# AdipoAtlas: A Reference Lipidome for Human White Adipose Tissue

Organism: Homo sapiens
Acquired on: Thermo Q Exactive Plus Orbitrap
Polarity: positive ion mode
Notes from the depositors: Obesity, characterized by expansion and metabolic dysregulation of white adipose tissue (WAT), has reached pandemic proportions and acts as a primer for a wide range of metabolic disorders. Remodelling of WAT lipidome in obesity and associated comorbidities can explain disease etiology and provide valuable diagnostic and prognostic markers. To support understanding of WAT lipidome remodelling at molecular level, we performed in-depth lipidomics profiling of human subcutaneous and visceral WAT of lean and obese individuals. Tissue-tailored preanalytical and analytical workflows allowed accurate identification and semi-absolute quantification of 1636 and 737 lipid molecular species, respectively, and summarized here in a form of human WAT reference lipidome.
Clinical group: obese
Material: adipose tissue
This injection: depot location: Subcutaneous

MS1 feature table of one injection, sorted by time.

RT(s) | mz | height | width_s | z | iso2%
72 | 215.128 | 4.2e5 | 5 | - | -
72 | 267.195 | 4.0e5 | 4 | - | -
72 | 789.555 | 3.4e5 | 10 | - | -
72 | 461.865 | 3.3e5 | 12 | - | -
72 | 390.295 | 2.9e5 | 7 | - | -
72 | 239.164 | 2.9e5 | 9 | - | -
72 | 741.523 | 2.7e5 | 5 | - | -
72 | 241.143 | 2.7e5 | 4 | - | -
72 | 241.180 | 2.7e5 | 4 | - | -
72 | 519.333 | 2.7e5 | 4 | - | -
72 | 765.045 | 2.6e5 | 7 | - | -
72 | 171.102 | 2.6e5 | 13 | - | -
72 | 938.163 | 2.5e5 | 10 | - | -
72 | 269.267 | 2.4e5 | 16 | - | -
72 | 454.803 | 2.4e5 | 8 | - | -
72 | 184.133 | 2.4e5 | 11 | - | -
72 | 356.243 | 2.2e5 | 3 | - | -
72 | 777.576 | 2.2e5 | 9 | - | -
72 | 344.207 | 2.1e5 | 5 | - | -
73 | 185.117 | 1.1e6 | 20 | - | -
73 | 632.349 | 4.2e5 | 15 | - | -
73 | 207.099 | 4.0e5 | 4 | - | -
73 | 215.089 | 3.0e5 | 5 | - | -
73 | 382.295 | 4.8e5 | 5 | - | -
73 | 692.988 | 4.8e5 | 14 | - | -
73 | 350.207 | 4.0e5 | 4 | - | -
73 | 201.112 | 2.8e5 | 8 | - | -
73 | 920.606 | 2.5e5 | 10 | - | -
73 | 428.784 | 2.5e5 | 11 | - | -
74 | 159.028 | 1.5e6 | 6 | - | -
74 | 969.713 | 1.3e6 | 12 | - | -
74 | 700.484 | 1.0e6 | 19 | 2 | -
74 | 436.328 | 8.7e5 | 9 | 1 | -
74 | 714.500 | 7.4e5 | 16 | 1 | -
74 | 542.239 | 7.0e5 | 11 | 1 | -
74 | 518.863 | 5.9e5 | 10 | 2 | -
74 | 461.363 | 5.3e5 | 8 | - | -
74 | 751.030 | 4.3e5 | 17 | 2 | -
74 | 994.725 | 4.1e5 | 11 | - | -
74 | 353.153 | 4.0e5 | 4 | - | -
74 | 309.170 | 3.8e5 | 3 | - | -
74 | 345.225 | 3.5e5 | 10 | - | -
74 | 261.017 | 3.4e5 | 4 | - | -
74 | 291.070 | 2.8e5 | 6 | - | -
74 | 427.811 | 2.4e5 | 5 | - | -
74 | 562.343 | 2.3e5 | 9 | - | -
74 | 372.322 | 1.1e6 | 8 | 1 | -
74 | 433.204 | 9.5e5 | 19 | - | -
74 | 372.259 | 8.9e5 | 9 | - | -
74 | 862.607 | 6.5e5 | 10 | - | -
74 | 489.358 | 5.9e5 | 10 | 1 | -
74 | 966.694 | 5.2e5 | 12 | 1 | -
74 | 417.793 | 4.1e5 | 9 | - | -
74 | 446.296 | 3.5e5 | 11 | - | -
74 | 990.657 | 3.1e5 | 13 | - | -
74 | 175.002 | 2.8e5 | 5 | - | -
74 | 330.337 | 2.7e5 | 7 | - | -
74 | 228.179 | 2.6e5 | 13 | - | -
74 | 855.587 | 2.4e5 | 12 | - | -
74 | 209.117 | 2.2e5 | 4 | - | -
75 | 153.114 | 2.2e6 | 4 | - | -
75 | 151.098 | 2.1e6 | 8 | 1 | -
75 | 419.316 | 1.7e6 | 14 | 2 | -
75 | 165.114 | 1.6e6 | 5 | - | -
75 | 178.109 | 9.4e5 | 13 | - | -
75 | 192.125 | 9.1e5 | 9 | - | -
75 | 182.092 | 8.3e5 | 9 | - | -
75 | 190.109 | 8.0e5 | 10 | - | -
75 | 180.124 | 6.8e5 | 8 | - | -
75 | 176.093 | 5.2e5 | 9 | - | -
75 | 152.118 | 5.0e5 | 11 | - | -
75 | 155.129 | 4.8e5 | 5 | - | -
75 | 204.124 | 4.7e5 | 6 | - | -
75 | 236.149 | 4.1e5 | 11 | - | -
75 | 167.093 | 3.9e5 | 4 | - | -
75 | 341.181 | 3.9e5 | 24 | - | -
75 | 154.097 | 3.7e5 | 13 | - | -
75 | 217.120 | 3.6e5 | 14 | - | -
75 | 208.156 | 3.0e5 | 8 | - | -
75 | 181.145 | 3.0e5 | 8 | - | -
75 | 175.098 | 2.7e5 | 10 | - | -
75 | 444.244 | 2.6e5 | 27 | - | -
75 | 164.093 | 2.6e5 | 10 | - | -
75 | 165.077 | 2.6e5 | 6 | - | -
75 | 158.092 | 2.4e5 | 15 | - | -
75 | 436.309 | 1.9e6 | 10 | 2 | -
75 | 365.157 | 1.0e6 | 11 | 1 | -
75 | 167.129 | 8.1e5 | 5 | - | -
75 | 455.249 | 6.1e5 | 16 | - | -
75 | 206.140 | 4.3e5 | 13 | - | -
75 | 214.095 | 3.1e5 | 14 | - | -
75 | 506.457 | 3.0e5 | 7 | - | -
75 | 420.319 | 2.7e5 | 10 | - | -
75 | 412.290 | 2.7e5 | 10 | - | -
75 | 230.212 | 2.3e5 | 6 | - | -
75 | 216.196 | 2.3e5 | 7 | - | -
76 | 163.098 | 1.4e6 | 6 | - | -
76 | 279.155 | 6.4e5 | 14 | - | -
76 | 161.082 | 4.4e5 | 4 | - | -
76 | 181.108 | 3.5e5 | 7 | - | -
76 | 179.093 | 3.2e5 | 6 | - | -
76 | 208.119 | 2.3e5 | 6 | - | -
76 | 344.239 | 4.9e5 | 10 | - | -
76 | 447.348 | 3.5e5 | 12 | 2 | -
76 | 489.860 | 3.4e5 | 7 | - | -
76 | 429.301 | 2.3e5 | 7 | - | -
76 | 277.165 | 2.2e5 | 3 | - | -
77 | 380.229 | 1.3e6 | 4 | - | -
77 | 278.190 | 9.6e5 | 10 | - | -
77 | 183.078 | 5.7e5 | 9 | - | -
77 | 476.852 | 4.4e5 | 13 | - | -
77 | 344.237 | 4.2e5 | 6 | - | -
77 | 269.175 | 4.0e5 | 7 | - | -
77 | 392.246 | 3.1e5 | 5 | - | -
77 | 500.307 | 2.9e5 | 15 | - | -
77 | 462.291 | 2.8e5 | 15 | - | -
77 | 455.309 | 2.8e5 | 26 | - | -
77 | 218.139 | 2.3e5 | 7 | - | -
77 | 348.210 | 1.5e6 | 7 | 1 | -
77 | 255.159 | 1.2e6 | 6 | 1 | -
77 | 346.232 | 1.1e6 | 10 | - | -
77 | 272.186 | 1.1e6 | 5 | - | -
78 | 266.173 | 1.4e6 | 5 | 1 | -
78 | 185.128 | 9.9e5 | 12 | - | -
78 | 248.201 | 3.2e5 | 13 | - | -
78 | 277.193 | 2.8e5 | 7 | - | -
78 | 227.164 | 2.2e5 | 12 | - | -
78 | 314.261 | 2.1e5 | 9 | - | -
79 | 499.391 | 6.4e5 | 5 | - | -
79 | 289.248 | 3.9e5 | 4 | - | -
79 | 491.834 | 2.5e5 | 7 | - | -
79 | 462.335 | 2.0e6 | 12 | 2 | -
79 | 491.332 | 1.0e6 | 15 | - | -
79 | 330.212 | 7.6e5 | 13 | - | -
79 | 553.382 | 4.8e5 | 18 | 2 | -
79 | 344.219 | 3.3e5 | 8 | - | -
79 | 237.148 | 2.5e5 | 7 | - | -
79 | 327.217 | 2.3e5 | 10 | - | -
80 | 968.710 | 2.1e6 | 12 | - | -
80 | 251.200 | 1.7e6 | 5 | 1 | -
80 | 986.720 | 1.4e6 | 15 | 1 | 23
80 | 246.170 | 1.4e6 | 8 | - | -
80 | 477.231 | 1.2e6 | 19 | 1 | -
80 | 548.328 | 1.1e6 | 11 | 1 | -
80 | 301.266 | 8.4e5 | 10 | - | -
80 | 962.625 | 7.4e5 | 15 | 1 | -
80 | 854.583 | 4.4e5 | 12 | - | -
80 | 996.741 | 4.2e5 | 9 | - | -
80 | 956.710 | 3.9e5 | 12 | - | -
80 | 191.179 | 3.7e5 | 3 | - | -
80 | 433.332 | 3.5e5 | 10 | - | -
80 | 272.197 | 3.2e5 | 11 | - | -
80 | 609.407 | 3.0e5 | 11 | - | -
80 | 820.600 | 2.9e5 | 13 | 1 | -
80 | 995.729 | 2.6e5 | 9 | - | -
80 | 187.096 | 2.3e5 | 5 | - | -
80 | 892.583 | 2.2e5 | 12 | - | -
80 | 268.104 | 1.1e6 | 13 | - | -
80 | 476.351 | 9.0e5 | 13 | - | -
80 | 426.324 | 7.7e5 | 9 | 2 | -
80 | 540.876 | 4.6e5 | 16 | 2 | -
80 | 476.314 | 4.4e5 | 13 | - | -
80 | 906.636 | 3.1e5 | 12 | - | -
80 | 940.678 | 3.1e5 | 11 | 1 | -
80 | 492.807 | 3.1e5 | 17 | - | -
80 | 313.186 | 2.5e5 | 13 | - | -
80 | 985.708 | 2.4e5 | 13 | - | -
81 | 416.228 | 1.1e6 | 7 | - | -
81 | 449.824 | 2.1e5 | 13 | - | -
81 | 213.112 | 5.3e5 | 7 | - | -
81 | 214.084 | 3.0e5 | 3 | - | -
81 | 288.253 | 2.3e5 | 8 | - | -
81 | 247.173 | 2.1e5 | 7 | - | -
82 | 230.139 | 3.8e5 | 5 | - | -
82 | 262.165 | 3.4e5 | 5 | - | -
82 | 439.806 | 2.7e5 | 10 | - | -
82 | 251.125 | 2.4e5 | 7 | - | -
82 | 450.797 | 2.3e5 | 12 | - | -
82 | 227.128 | 6.6e5 | 17 | - | -
82 | 208.100 | 6.3e5 | 12 | - | -
83 | 238.165 | 2.3e6 | 10 | 1 | -
83 | 274.274 | 1.3e6 | 11 | 1 | -
83 | 878.604 | 1.0e6 | 11 | - | -
83 | 946.726 | 8.5e5 | 11 | - | -
83 | 736.512 | 8.5e5 | 27 | - | -
83 | 540.374 | 7.5e5 | 17 | - | -
83 | 767.541 | 7.0e5 | 15 | - | -
83 | 511.372 | 4.6e5 | 9 | - | -
83 | 243.120 | 4.4e5 | 10 | - | -
83 | 338.217 | 3.7e5 | 6 | - | -
83 | 984.705 | 3.7e5 | 15 | - | -
83 | 945.713 | 3.7e5 | 13 | - | -
83 | 498.865 | 3.6e5 | 15 | - | -
83 | 412.309 | 2.8e5 | 10 | - | -
83 | 197.117 | 2.6e5 | 9 | - | -
83 | 417.231 | 2.1e5 | 7 | - | -
83 | 212.165 | 5.2e5 | 5 | - | -
83 | 958.689 | 4.6e5 | 11 | 1 | -
83 | 204.125 | 2.8e5 | 6 | - | -
83 | 922.716 | 2.7e5 | 8 | - | -
83 | 348.274 | 2.3e5 | 7 | - | -
84 | 245.138 | 3.9e5 | 5 | - | -
84 | 676.375 | 2.3e5 | 18 | - | -
84 | 498.364 | 6.6e5 | 12 | - | -
84 | 879.607 | 5.6e5 | 9 | 1 | -
84 | 230.175 | 4.6e5 | 6 | - | -
84 | 247.154 | 4.6e5 | 6 | - | -
84 | 280.175 | 3.7e5 | 7 | - | -
84 | 405.301 | 3.4e5 | 16 | - | -
84 | 284.295 | 2.5e5 | 40 | - | -
84 | 907.639 | 2.2e5 | 10 | - | -
85 | 526.860 | 1.1e6 | 18 | - | -
85 | 737.014 | 6.8e5 | 22 | 2 | -
85 | 483.377 | 5.6e5 | 12 | 2 | -
85 | 810.564 | 5.3e5 | 15 | - | -
85 | 772.541 | 5.0e5 | 25 | - | -
85 | 372.231 | 5.0e5 | 12 | - | -
85 | 750.528 | 5.0e5 | 19 | - | -
85 | 229.143 | 4.0e5 | 10 | - | -
85 | 793.557 | 3.8e5 | 15 | - | -
85 | 451.314 | 2.5e5 | 3 | - | -
85 | 579.372 | 2.5e5 | 4 | - | -
85 | 811.595 | 2.5e5 | 11 | - | -
85 | 419.775 | 2.6e5 | 7 | - | -
86 | 441.330 | 1.6e6 | 14 | 1 | -
86 | 766.538 | 1.5e6 | 15 | - | -
86 | 920.710 | 1.0e6 | 11 | 1 | -
86 | 962.721 | 9.4e5 | 11 | 1 | -
86 | 323.181 | 8.3e5 | 14 | - | -
86 | 948.742 | 5.6e5 | 11 | 1 | -
86 | 947.729 | 5.4e5 | 11 | - | -
86 | 416.285 | 4.6e5 | 12 | - | -
86 | 469.361 | 4.3e5 | 13 | - | -
86 | 522.260 | 3.9e5 | 21 | - | -
86 | 474.281 | 3.7e5 | 21 | - | -
86 | 618.333 | 3.3e5 | 27 | - | -
86 | 385.207 | 3.2e5 | 21 | - | -
86 | 960.704 | 2.8e5 | 12 | 1 | -
86 | 511.873 | 2.4e5 | 13 | 2 | -
86 | 526.359 | 1.9e6 | 16 | 1 | -
86 | 458.322 | 1.7e6 | 11 | 2 | -
86 | 722.497 | 1.2e6 | 29 | - | -
86 | 409.183 | 9.9e5 | 12 | 1 | -
86 | 918.694 | 9.6e5 | 11 | 1 | -
86 | 964.736 | 7.5e5 | 10 | 1 | 24
86 | 518.307 | 6.5e5 | 19 | - | -
86 | 795.573 | 4.6e5 | 15 | - | -
86 | 499.275 | 4.1e5 | 19 | - | -
86 | 937.708 | 4.0e5 | 12 | - | -
86 | 1006.651 | 3.9e5 | 13 | - | -
86 | 256.263 | 3.9e5 | 29 | - | -
86 | 934.689 | 3.2e5 | 11 | 1 | -
86 | 583.508 | 3.0e5 | 11 | - | -
86 | 898.609 | 2.9e5 | 8 | - | -
86 | 448.839 | 2.7e5 | 17 | - | -
86 | 247.210 | 2.7e5 | 21 | - | -
86 | 768.553 | 2.4e5 | 8 | - | -
87 | 205.091 | 6.1e5 | 11 | - | -
88 | 183.138 | 6.2e5 | 7 | - | -
88 | 455.345 | 2.5e5 | 9 | - | -
88 | 514.821 | 2.2e5 | 18 | - | -
88 | 484.348 | 1.7e6 | 13 | - | -
88 | 526.293 | 1.5e6 | 15 | 1 | -
88 | 794.570 | 1.1e6 | 14 | - | -
88 | 441.831 | 8.3e5 | 13 | - | -
88 | 792.553 | 7.4e5 | 13 | - | -
88 | 936.705 | 7.0e5 | 12 | - | -
88 | 544.304 | 6.7e5 | 10 | - | -
88 | 592.354 | 5.7e5 | 12 | 1 | -
88 | 477.322 | 4.9e5 | 28 | 2 | -
88 | 773.043 | 4.0e5 | 18 | 2 | -
88 | 759.529 | 3.6e5 | 30 | - | -
88 | 811.567 | 3.2e5 | 14 | - | -
88 | 434.304 | 3.2e5 | 10 | - | -
88 | 786.562 | 2.7e5 | 6 | 2 | -
88 | 783.564 | 2.3e5 | 14 | - | -
89 | 722.999 | 8.2e5 | 24 | 1 | -
89 | 1007.655 | 2.6e5 | 8 | - | -
89 | 429.233 | 2.3e5 | 18 | - | -
89 | 448.337 | 4.9e5 | 16 | - | -
90 | 388.268 | 3.0e5 | 7 | - | -
90 | 216.159 | 3.0e5 | 7 | - | -
90 | 575.395 | 2.9e5 | 15 | - | -
90 | 198.149 | 4.0e5 | 7 | - | -
90 | 246.243 | 3.6e5 | 13 | - | -
90 | 382.243 | 3.2e5 | 7 | - | -
90 | 171.102 | 2.9e5 | 15 | - | -
90 | 388.241 | 2.9e5 | 6 | - | -
91 | 165.114 | 1.9e6 | 2 | - | -
91 | 167.129 | 1.5e6 | 2 | - | -
91 | 194.140 | 8.5e5 | 4 | - | -
91 | 246.185 | 8.0e5 | 8 | 1 | -
91 | 179.129 | 8.0e5 | 2 | - | -
91 | 155.129 | 7.5e5 | 4 | - | -
91 | 374.238 | 6.8e5 | 13 | 1 | -
91 | 177.114 | 6.3e5 | 4 | - | -
91 | 169.145 | 5.8e5 | 2 | - | -
91 | 152.118 | 5.3e5 | 4 | - | -
91 | 169.108 | 5.3e5 | 4 | - | -
91 | 208.156 | 3.9e5 | 3 | - | -
91 | 165.077 | 3.7e5 | 7 | - | -
91 | 181.108 | 3.7e5 | 5 | - | -
91 | 233.151 | 3.5e5 | 3 | - | -
91 | 202.109 | 3.2e5 | 5 | - | -
91 | 158.092 | 3.2e5 | 4 | - | -
91 | 221.151 | 3.0e5 | 4 | - | -
91 | 235.168 | 2.8e5 | 6 | - | -
91 | 484.850 | 8.2e5 | 13 | - | -
91 | 505.390 | 5.8e5 | 14 | 2 | -
91 | 214.084 | 3.2e5 | 9 | - | -
91 | 155.054 | 3.1e5 | 11 | - | -
91 | 434.322 | 2.5e5 | 11 | - | -
93 | 192.124 | 1.1e6 | 4 | - | -
93 | 206.140 | 5.6e5 | 4 | - | -
93 | 217.120 | 3.9e5 | 3 | - | -
93 | 161.082 | 3.7e5 | 6 | - | -
93 | 231.135 | 3.6e5 | 3 | - | -
93 | 770.570 | 3.0e5 | 9 | - | -
93 | 388.267 | 2.9e5 | 4 | - | -
93 | 175.098 | 2.8e5 | 4 | - | -
93 | 179.093 | 2.8e5 | 11 | - | -
93 | 188.093 | 2.5e5 | 5 | - | -
93 | 923.633 | 2.5e5 | 10 | - | -
93 | 151.098 | 2.0e6 | 2 | - | -
93 | 163.098 | 1.4e6 | 4 | - | -
93 | 178.109 | 8.7e5 | 4 | - | -
93 | 190.109 | 7.7e5 | 4 | - | -
93 | 176.093 | 6.2e5 | 5 | - | -
93 | 204.124 | 5.4e5 | 4 | - | -
93 | 167.093 | 4.4e5 | 3 | - | -
93 | 214.095 | 3.5e5 | 9 | - | -
93 | 227.164 | 2.2e5 | 9 | - | -
94 | 628.538 | 4.2e5 | 13 | - | -
94 | 504.309 | 3.3e5 | 12 | - | -
94 | 284.099 | 3.6e5 | 14 | - | -
94 | 171.065 | 2.9e5 | 10 | - | -
94 | 214.096 | 2.8e5 | 3 | - | -
95 | 470.834 | 2.1e6 | 13 | 2 | -
95 | 744.510 | 1.3e6 | 27 | 1 | -
95 | 427.314 | 2.9e5 | 10 | - | -
95 | 488.270 | 2.6e5 | 23 | - | -
95 | 480.335 | 1.5e6 | 10 | 2 | -
95 | 358.201 | 1.1e6 | 12 | 1 | -
95 | 627.535 | 9.2e5 | 15 | - | -
95 | 758.525 | 8.6e5 | 29 | 2 | -
95 | 742.538 | 5.4e5 | 6 | 1 | -
95 | 922.630 | 4.6e5 | 12 | - | -
95 | 218.211 | 4.3e5 | 16 | - | -
95 | 786.565 | 4.1e5 | 6 | 1 | -
95 | 744.554 | 4.0e5 | 11 | - | -
95 | 887.564 | 3.8e5 | 16 | - | -
95 | 760.549 | 3.3e5 | 8 | - | -
95 | 603.535 | 2.7e5 | 8 | - | -
95 | 369.217 | 2.7e5 | 12 | 2 | -
95 | 788.580 | 2.7e5 | 9 | 1 | -
95 | 785.549 | 2.4e5 | 24 | - | -
95 | 502.293 | 2.4e5 | 15 | - | -
96 | 521.257 | 1.5e6 | 20 | - | -
96 | 548.372 | 1.3e6 | 15 | - | -
96 | 283.202 | 6.2e5 | 16 | 1 | -
96 | 904.591 | 5.9e5 | 13 | 1 | -
96 | 211.133 | 5.4e5 | 9 | - | -
96 | 498.327 | 3.2e5 | 17 | - | -
96 | 371.265 | 2.5e5 | 26 | - | -
96 | 432.295 | 2.4e5 | 5 | - | -
96 | 434.780 | 2.2e5 | 24 | - | -
96 | 394.518 | 2.1e5 | 5 | - | -
96 | 472.810 | 2.1e5 | 11 | - | -
97 | 214.001 | 2.8e5 | 5 | - | -
97 | 163.098 | 1.0e6 | 4 | - | -
97 | 270.218 | 3.8e5 | 12 | - | -
97 | 544.333 | 2.5e5 | 18 | - | -
97 | 323.472 | 2.3e5 | 4 | - | -
98 | 153.114 | 1.2e6 | 4 | - | -
98 | 520.377 | 4.8e5 | 13 | - | -
98 | 435.288 | 2.3e5 | 11 | - | -
98 | 214.039 | 2.2e5 | 5 | - | -
98 | 463.343 | 1.2e6 | 12 | 1 | -
98 | 415.254 | 8.8e5 | 10 | - | -
98 | 549.376 | 3.1e5 | 15 | - | -
98 | 533.385 | 2.9e5 | 11 | - | -
98 | 577.519 | 2.8e5 | 8 | - | -
98 | 300.281 | 2.2e5 | 20 | - | -
98 | 808.064 | 2.2e5 | 18 | - | -
99 | 535.359 | 7.4e5 | 10 | - | -
99 | 506.863 | 7.1e5 | 11 | - | -
99 | 794.554 | 6.7e5 | 16 | 2 | -
99 | 470.350 | 5.9e5 | 11 | 2 | -
99 | 438.239 | 5.6e5 | 11 | - | -
99 | 499.837 | 5.2e5 | 20 | - | -
99 | 330.250 | 2.8e5 | 10 | - | -
99 | 339.289 | 2.2e5 | 12 | - | -
99 | 214.096 | 2.8e5 | 8 | - | -
100 | 167.129 | 6.4e5 | 5 | - | -
100 | 513.853 | 3.1e5 | 9 | - | -
100 | 579.372 | 2.3e5 | 19 | - | -
100 | 745.012 | 1.1e6 | 26 | - | -
100 | 453.210 | 8.7e5 | 11 | 1 | -
100 | 491.374 | 5.9e5 | 10 | - | -
100 | 460.311 | 4.3e5 | 11 | - | -
